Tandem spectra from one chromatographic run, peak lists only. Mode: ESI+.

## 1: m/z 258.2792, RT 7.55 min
BEGIN PEAKS
258.280	100
256.299	6
256.260	10
249.020	5
240.276	6
230.979	6
228.909	8
215.951	6
214.917	6
205.113	6
198.919	6
198.229	7
190.162	6
189.163	9
188.980	5
165.152	5
151.118	7
143.128	5
123.978	5
122.104	6
119.086	7
86.944	6
END PEAKS

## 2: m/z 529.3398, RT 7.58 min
BEGIN PEAKS
529.338	100
512.933	6
469.179	7
423.287	5
409.890	6
349.210	5
313.279	6
279.152	5
262.076	5
253.110	5
215.100	5
174.915	5
173.025	7
170.079	7
141.000	5
END PEAKS

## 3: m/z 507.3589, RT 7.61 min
BEGIN PEAKS
507.358	85
505.822	7
477.345	11
476.330	29
475.333	59
453.724	8
439.145	7
431.926	7
354.242	7
327.201	8
288.936	8
254.142	7
253.138	13
252.138	100
251.159	12
220.159	7
211.158	7
177.111	7
149.079	22
148.075	62
130.062	11
105.070	10
END PEAKS

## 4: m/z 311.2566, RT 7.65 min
BEGIN PEAKS
311.255	100
309.227	7
309.205	5
309.127	6
292.267	6
273.155	7
254.873	6
244.910	6
243.125	9
239.206	6
235.134	6
229.044	9
226.950	10
198.969	6
182.054	6
175.039	7
170.017	6
169.128	8
135.114	7
END PEAKS

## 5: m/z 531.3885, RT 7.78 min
BEGIN PEAKS
531.386	100
529.339	36
528.808	3
528.268	3
519.884	3
498.325	3
496.807	3
447.842	3
430.921	3
419.027	3
313.265	3
301.098	3
295.181	3
287.156	3
274.153	3
269.863	3
239.092	3
227.100	3
226.951	3
215.144	3
188.100	3
164.994	3
END PEAKS

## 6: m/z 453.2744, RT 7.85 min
BEGIN PEAKS
453.271	100
451.333	8
451.287	8
407.258	9
385.289	7
385.179	7
384.718	8
384.223	10
339.257	7
338.241	10
330.138	8
315.142	7
313.198	8
302.270	11
279.191	16
271.897	7
238.146	7
235.191	8
220.180	10
184.173	7
148.074	14
130.063	12
END PEAKS

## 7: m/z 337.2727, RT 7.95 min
BEGIN PEAKS
337.271	100
335.216	9
335.180	7
311.917	7
310.183	7
306.757	8
301.288	8
293.204	7
258.278	9
258.058	7
254.159	11
253.173	8
225.110	8
195.100	7
177.165	7
177.122	7
164.876	7
163.110	8
150.138	7
149.135	7
110.027	8
107.046	8
END PEAKS

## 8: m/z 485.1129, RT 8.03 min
BEGIN PEAKS
485.113	100
483.333	17
482.812	9
482.534	8
482.300	15
464.366	8
462.863	7
458.527	10
444.844	8
443.141	7
442.195	8
439.328	9
414.331	9
403.077	8
375.780	9
362.849	10
353.665	9
268.080	9
265.156	8
196.116	8
169.102	7
136.920	8
END PEAKS

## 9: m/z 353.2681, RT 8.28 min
BEGIN PEAKS
353.268	100
351.276	5
349.311	6
336.329	4
335.291	12
333.313	4
331.304	16
307.183	4
306.922	5
303.313	5
287.139	5
250.221	4
241.144	7
239.783	4
233.114	5
226.941	6
156.140	7
147.081	5
129.078	5
113.088	5
109.103	5
101.043	5
END PEAKS

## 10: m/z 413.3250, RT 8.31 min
BEGIN PEAKS
413.324	100
387.228	7
379.292	6
376.317	6
371.165	5
364.401	5
363.304	7
353.321	6
351.759	5
344.950	7
343.089	6
325.924	8
325.252	6
313.212	11
281.915	6
175.112	5
173.022	7
END PEAKS

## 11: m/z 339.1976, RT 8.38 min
BEGIN PEAKS
339.198	100
337.262	4
337.106	3
317.910	4
285.162	4
282.249	5
282.132	5
280.193	2
279.193	34
269.255	4
263.121	3
237.075	3
222.139	4
204.951	3
137.132	3
128.960	4
END PEAKS

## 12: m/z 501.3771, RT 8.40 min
BEGIN PEAKS
501.377	100
499.374	11
499.343	10
486.384	8
474.783	8
452.322	10
434.888	8
401.038	8
359.187	11
327.154	10
306.824	11
295.944	8
294.931	10
279.208	10
273.215	8
261.899	9
236.156	8
226.953	6
203.137	8
END PEAKS

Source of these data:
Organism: Cyanobacteria
Instrument: maXis
Preparation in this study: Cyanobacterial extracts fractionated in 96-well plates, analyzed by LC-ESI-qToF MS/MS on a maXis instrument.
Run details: method: LC-ESI-qToF MS/MS, maXis
Project: Cyanobacteria
MassIVE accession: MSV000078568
